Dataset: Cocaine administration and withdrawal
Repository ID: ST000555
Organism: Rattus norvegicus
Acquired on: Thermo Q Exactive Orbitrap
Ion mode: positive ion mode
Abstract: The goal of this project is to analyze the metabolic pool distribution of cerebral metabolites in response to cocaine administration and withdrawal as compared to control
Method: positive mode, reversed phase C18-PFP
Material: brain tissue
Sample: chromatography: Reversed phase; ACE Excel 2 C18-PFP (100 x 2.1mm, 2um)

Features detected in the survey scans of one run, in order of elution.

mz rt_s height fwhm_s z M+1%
134.3 211 6.6e4 3 - -
588.6 211 6.6e4 2 1 14
312.1 211 5.5e4 3 - -
445.0 211 4.5e4 4 - -
215.1 211 4.3e4 4 - -
133.2 211 3.4e4 35 - -
296.1 211 3.3e4 3 - -
320.2 211 2.7e4 5 - -
698.2 211 2.7e4 4 - -
890.4 211 2.6e4 4 - -
593.0 211 4.9e4 2 - -
375.5 211 3.5e4 3 - -
610.0 211 2.8e4 3 - -
289.1 211 3.3e4 5 - -
736.3 211 2.7e4 3 - -
117.2 212 4.8e4 5 - -
213.1 212 4.4e4 3 - -
685.9 212 3.7e4 4 - -
859.4 212 3.4e4 2 1 60
214.0 212 7.6e4 3 - -
631.1 212 6.1e4 3 - -
895.7 212 6.1e4 3 - -
260.1 212 5.9e4 2 - -
140.2 212 3.9e4 2 - -
817.5 212 3.0e4 2 - -
696.4 213 1.1e5 2 1 32
218.0 213 6.4e4 5 - -
348.6 213 6.3e4 3 - -
349.4 213 4.2e4 2 - -
188.1 213 4.2e4 13 - -
219.1 213 4.0e4 7 - -
340.3 213 3.5e4 3 - -
390.3 213 8.2e4 2 1 37
348.9 213 5.4e4 4 - -
762.1 213 3.1e4 6 - -
902.7 213 2.7e4 2 - -
814.3 214 4.5e4 3 - -
226.1 214 3.2e4 3 - -
824.4 214 3.1e4 4 - -
416.3 214 4.8e4 3 - -
399.3 214 4.2e4 3 - -
885.6 214 3.5e4 2 - -
809.9 214 2.8e4 2 - -
209.0 214 4.8e4 17 - -
287.2 214 3.4e4 2 - -
807.0 215 6.6e4 2 - -
208.1 215 5.7e4 3 - -
848.0 215 4.1e4 3 - -
770.1 215 3.4e4 3 - -
970.4 215 3.3e4 4 1 87
225.0 215 3.1e4 3 - -
842.3 215 2.9e4 4 - -
125.2 215 2.8e4 23 - -
343.2 215 1.1e5 2 - -
854.0 215 4.0e4 3 - -
342.3 215 2.9e4 3 - -
344.2 216 5.3e4 2 - -
372.3 216 3.8e4 3 1 34
969.9 216 3.7e4 3 1 78
347.3 216 3.3e4 3 - -
346.2 216 3.2e4 3 - -
306.2 216 8.4e4 2 1 24
690.8 216 4.5e4 3 - -
832.3 216 3.2e4 3 - -
369.3 216 2.8e4 2 - -
922.2 216 2.7e4 3 - -
852.9 217 9.8e4 3 - -
931.7 217 2.8e4 3 - -
740.4 217 7.2e4 2 1 42
813.1 217 7.2e4 3 - -
370.7 217 6.7e4 3 - -
381.9 217 6.6e4 2 - -
362.3 217 5.4e4 3 - -
745.6 217 5.2e4 3 1 39
688.7 217 4.7e4 5 - -
371.4 217 3.2e4 3 - -
997.7 217 3.0e4 4 - -
951.6 217 6.4e4 3 - -
438.3 217 5.5e4 2 - -
861.1 217 4.4e4 3 - -
304.2 217 4.3e4 3 - -
318.2 217 3.2e4 3 - -
861.6 217 3.0e4 5 - -
972.7 217 2.9e4 3 1 93
891.7 218 6.7e4 3 1 42
377.2 218 4.7e4 2 - -
421.4 218 4.1e4 2 - -
896.9 218 3.5e4 6 - -
162.0 218 6.0e4 7 - -
518.4 218 4.1e4 3 - -
95.1 219 6.1e4 6 - -
224.1 219 4.6e4 11 - -
206.9 219 4.3e4 11 - -
913.8 219 2.8e4 5 1 73
205.0 219 6.3e4 15 - -
273.2 219 5.0e4 4 - -
268.1 219 3.5e4 5 - -
251.1 219 3.0e4 7 - -
635.8 219 2.8e4 2 - -
352.3 220 8.8e4 2 1 31
235.2 220 5.0e4 2 - -
938.5 220 4.2e4 2 1 44
394.4 220 4.1e4 2 - -
704.3 220 3.3e4 3 - -
194.1 220 3.9e4 12 - -
392.7 220 1.1e5 2 - -
384.4 220 4.7e4 2 - -
784.5 220 3.8e4 3 1 59
936.0 220 3.3e4 2 - -
346.2 220 3.1e4 2 - -
394.1 220 2.9e4 3 - -
952.8 220 2.9e4 4 - -
460.4 221 6.8e4 2 1 26
403.8 221 4.9e4 2 - -
345.2 221 4.4e4 2 - -
141.2 221 3.5e4 6 - -
939.9 221 3.4e4 2 - -
158.2 221 2.9e4 6 - -
540.3 221 4.7e4 3 - -
820.1 221 4.7e4 3 - -
121.2 222 3.4e4 10 - -
382.1 222 2.6e4 2 - -
787.0 223 3.1e4 2 1 27
313.9 223 4.3e4 2 - -
289.9 223 4.3e4 3 - -
387.2 223 2.7e4 5 - -
429.9 224 1.2e5 2 - -
414.8 224 1.2e5 2 - -
416.1 224 1.0e5 2 1 36
396.1 224 9.7e4 2 - -
359.2 224 9.0e4 2 - -
475.4 224 8.5e4 3 - -
476.5 224 8.4e4 2 - -
407.0 224 7.6e4 2 - -
430.9 224 7.3e4 2 1 43
400.2 224 7.3e4 3 - -
394.2 224 6.8e4 2 - -
402.1 224 5.3e4 2 1 35
557.5 224 5.2e4 2 - -
466.6 224 4.9e4 3 - -
555.4 224 4.8e4 3 - -
954.6 224 4.8e4 2 1 48
408.1 224 4.6e4 2 - -
322.0 224 4.5e4 2 - -
410.1 224 4.0e4 2 - -
363.2 224 3.7e4 3 - -
327.2 224 3.6e4 4 - -
318.3 224 3.4e4 3 - -
364.3 224 3.4e4 2 - -
393.3 224 3.2e4 2 - -
189.1 224 3.0e4 3 - -
319.4 224 3.0e4 4 - -
843.1 224 3.0e4 3 - -
373.1 224 3.0e4 2 - -
392.4 224 3.0e4 2 - -
385.5 224 2.7e4 2 - -
326.5 224 2.6e4 2 - -
321.1 224 7.6e4 2 - -
409.1 224 6.3e4 2 - -
828.3 224 5.8e4 2 1 56
401.3 224 5.2e4 2 - -
190.0 224 4.6e4 3 - -
556.6 224 4.6e4 2 - -
425.8 224 3.8e4 2 - -
385.2 224 3.7e4 4 - -
411.0 224 2.8e4 2 - -
733.2 224 2.8e4 2 - -
429.0 224 2.7e4 2 - -
312.7 225 7.5e4 2 - -
346.2 225 6.2e4 2 - -
360.2 225 5.5e4 3 - -
562.3 225 5.3e4 5 - -
297.3 225 4.1e4 3 - -
329.6 225 3.0e4 5 - -
317.8 225 2.9e4 3 - -
378.0 225 1.1e5 2 - -
377.0 225 8.6e4 2 - -
361.2 225 7.9e4 2 - -
345.2 225 5.7e4 2 - -
379.0 225 4.8e4 2 1 35
276.2 225 4.6e4 2 - -
362.3 225 4.5e4 2 - -
930.7 225 2.8e4 4 - -
950.7 225 3.8e4 3 - -
881.0 225 3.3e4 4 - -
852.2 226 7.0e4 3 - -
376.1 226 5.6e4 3 - -
185.2 226 1.1e5 8 - -
375.1 226 5.1e4 2 - -
250.1 226 3.9e4 3 - -
881.8 227 9.2e4 2 - -
584.5 227 5.4e4 3 1 42
504.4 227 5.1e4 2 - -
934.9 227 4.4e4 3 1 40
710.6 227 3.5e4 3 - -
438.3 227 3.5e4 4 - -
946.2 227 2.6e4 3 - -
436.7 227 8.7e4 2 - -
896.4 227 6.2e4 2 - -
428.3 227 5.0e4 2 - -
885.4 227 3.1e4 5 - -
903.4 227 3.0e4 5 1 78
940.9 227 2.7e4 7 - -
95.4 228 1.1e5 8 - -
887.4 228 9.5e4 3 1 43
893.7 228 8.3e4 3 - -
910.2 228 5.6e4 2 1 74
218.1 228 5.0e4 5 - -
892.8 228 4.9e4 3 - -
437.6 228 4.7e4 2 - -
912.8 228 3.8e4 2 - -
902.0 228 3.6e4 6 - -
900.9 228 3.5e4 5 - -
873.6 228 3.3e4 6 - -
904.1 228 3.1e4 4 - -
82.9 228 3.0e4 5 - -
908.2 228 2.7e4 4 - -
943.2 228 2.7e4 2 1 72
964.5 228 2.6e4 4 - -
942.1 228 2.6e4 4 - -
194.2 228 6.7e4 3 - -
313.2 228 6.1e4 2 - -
895.8 228 3.9e4 4 - -
933.2 228 3.7e4 3 - -
444.9 228 2.6e4 4 - -
889.5 228 1.1e5 2 1 39
898.7 228 9.8e4 3 - -
891.2 228 4.7e4 3 - -
879.1 228 4.4e4 2 - -
890.1 228 4.1e4 5 - -
871.5 228 3.6e4 7 - -
846.8 228 3.6e4 4 - -
230.1 229 5.9e4 4 - -
193.2 229 5.8e4 4 - -
929.8 229 4.4e4 5 1 86
272.1 229 3.8e4 4 - -
606.5 229 5.8e4 3 1 27
930.2 229 4.2e4 3 - -
929.3 229 3.6e4 5 - -
216.1 229 3.3e4 8 - -
259.2 229 2.8e4 3 - -
956.1 229 2.7e4 5 - -
858.9 230 8.8e4 2 1 21
165.1 230 8.2e4 3 - -
872.3 230 7.8e4 2 - -
875.1 230 6.0e4 2 1 81
874.3 230 5.0e4 3 - -
865.0 230 5.0e4 3 1 48
460.3 230 4.4e4 2 - -
863.1 230 4.3e4 3 - -
880.1 230 3.2e4 4 - -
878.2 230 2.6e4 2 - -
458.9 230 9.8e4 2 - -
450.4 230 5.8e4 2 1 17
228.1 230 5.5e4 2 - -
455.4 230 5.4e4 2 1 32
864.6 230 3.3e4 2 1 72
211.1 230 3.2e4 18 - -
857.7 231 9.4e4 3 - -
351.0 231 6.3e4 2 - -
779.7 231 5.2e4 5 - -
714.9 231 4.3e4 3 - -
340.4 231 3.9e4 2 - -
942.6 231 2.8e4 3 - -
271.2 231 2.7e4 5 - -
317.2 231 8.2e4 2 - -
628.4 231 6.2e4 4 - -
316.2 231 4.4e4 2 - -
952.5 231 3.9e4 2 - -
357.4 231 2.6e4 2 - -
333.2 232 1.1e5 2 - -
206.1 232 9.5e4 2 - -
94.3 232 2.9e4 21 - -
355.3 232 2.6e4 2 - -
332.3 232 2.6e4 3 - -
157.2 232 4.6e4 4 - -
725.0 232 4.5e4 3 - -
189.1 232 4.5e4 3 - -
548.5 232 3.9e4 2 1 30
103.2 232 4.7e4 101 - -
716.9 232 3.5e4 2 1 44
629.1 232 2.6e4 5 - -
481.0 233 1.1e5 2 - -
352.2 233 1.0e5 2 1 24
334.2 233 8.9e4 3 - -
627.1 233 8.3e4 2 - -
850.1 233 7.2e4 3 1 53
491.8 233 4.9e4 1 - -
482.4 233 4.5e4 2 - -
652.9 233 4.1e4 3 1 60
411.2 233 3.7e4 3 - -
952.8 233 3.4e4 5 - -
924.7 233 3.3e4 3 - -
672.7 233 2.9e4 4 - -
415.1 233 2.9e4 2 - -
960.5 233 2.6e4 4 - -
626.0 233 1.3e5 2 - -
624.9 233 1.1e5 2 - -
325.3 233 7.5e4 3 1 29
472.2 233 6.6e4 2 - -
925.6 233 6.1e4 1 - -
402.1 233 5.7e4 3 - -
922.5 233 5.7e4 3 1 57
656.3 233 5.6e4 2 1 68
650.5 233 5.4e4 3 1 24
635.8 233 5.1e4 1 1 57
404.1 233 4.9e4 3 - -
412.2 233 4.7e4 3 - -
403.2 233 3.8e4 3 - -
405.1 233 3.4e4 2 - -
414.2 233 3.3e4 2 - -
480.1 233 3.1e4 3 - -
931.9 233 3.0e4 3 - -
419.0 233 2.9e4 2 - -
928.8 233 2.9e4 3 - -
725.4 233 2.6e4 2 - -
406.2 233 2.6e4 2 - -
401.1 234 7.3e4 2 - -
410.2 234 6.0e4 2 - -
497.3 234 4.1e4 2 - -
921.6 234 4.1e4 3 - -
655.4 234 3.0e4 2 - -
323.2 234 2.9e4 3 - -
418.0 234 2.8e4 3 - -
455.4 234 3.1e4 2 - -
845.9 235 7.8e4 3 - -
838.5 235 5.0e4 3 1 52
847.7 235 4.9e4 3 - -
849.4 235 4.5e4 4 - -
335.2 235 4.4e4 2 - -
222.1 235 3.9e4 6 - -
190.2 235 3.8e4 3 - -
925.3 235 3.2e4 4 - -
504.3 235 6.7e4 2 - -
146.3 235 5.5e4 14 - -
832.7 235 4.6e4 3 1 58
503.3 235 4.1e4 3 - -
513.8 235 3.9e4 2 1 50
843.0 235 3.0e4 2 - -
981.6 235 2.9e4 3 1 84
837.4 235 2.6e4 4 1 67
268.4 235 2.6e4 6 - -
502.9 236 1.0e5 2 - -
164.1 236 7.3e4 9 - -
972.2 236 4.7e4 3 1 97
795.3 236 3.9e4 3 - -
148.1 236 3.7e4 12 - -
797.6 236 3.3e4 3 1 54
964.0 236 4.9e4 3 - -
976.4 236 4.6e4 3 1 49
224.1 236 4.4e4 3 - -
848.2 236 3.4e4 2 - -
981.2 236 3.0e4 3 - -
788.2 236 2.7e4 3 - -
968.7 236 2.6e4 2 - -
973.8 237 4.7e4 3 - -
963.6 237 4.0e4 4 - -
284.0 237 3.6e4 2 - -
841.1 237 2.8e4 6 - -
274.1 237 2.7e4 3 - -
306.2 237 1.3e5 3 1 20
886.9 237 7.1e4 4 - -
159.2 237 6.7e4 3 - -
904.3 237 6.3e4 3 1 74
177.0 237 5.3e4 7 - -
855.6 237 4.5e4 3 1 48
842.6 237 4.3e4 5 - -
191.2 237 4.3e4 15 - -
844.8 237 3.9e4 4 - -
893.3 237 3.9e4 3 - -
896.9 237 3.8e4 3 1 73
785.6 237 3.5e4 1 - -
969.9 237 3.4e4 3 1 64
907.1 237 3.3e4 5 1 67
948.1 237 3.2e4 4 - -
808.2 237 3.0e4 2 - -
895.1 237 2.9e4 3 - -
916.2 237 2.7e4 3 - -
911.1 237 2.7e4 3 1 76
910.1 237 2.7e4 6 - -
716.5 237 2.6e4 5 - -
534.0 238 9.4e4 4 - -
217.1 238 7.7e4 5 - -
293.0 238 6.7e4 2 - -
902.4 238 6.0e4 2 1 55
526.3 238 5.4e4 2 1 36
823.7 238 5.2e4 3 1 48
900.4 238 4.9e4 3 1 91
965.5 238 4.1e4 3 1 81
891.1 238 3.4e4 3 - -
334.2 238 3.3e4 3 - -
101.2 238 3.2e4 38 - -
694.4 238 3.1e4 4 1 59
876.2 238 2.7e4 4 - -
524.9 238 8.0e4 2 - -
294.2 238 8.0e4 3 - -
318.1 238 6.2e4 2 - -
516.5 238 6.2e4 3 - -
987.4 238 6.0e4 4 - -
836.1 238 5.7e4 3 - -
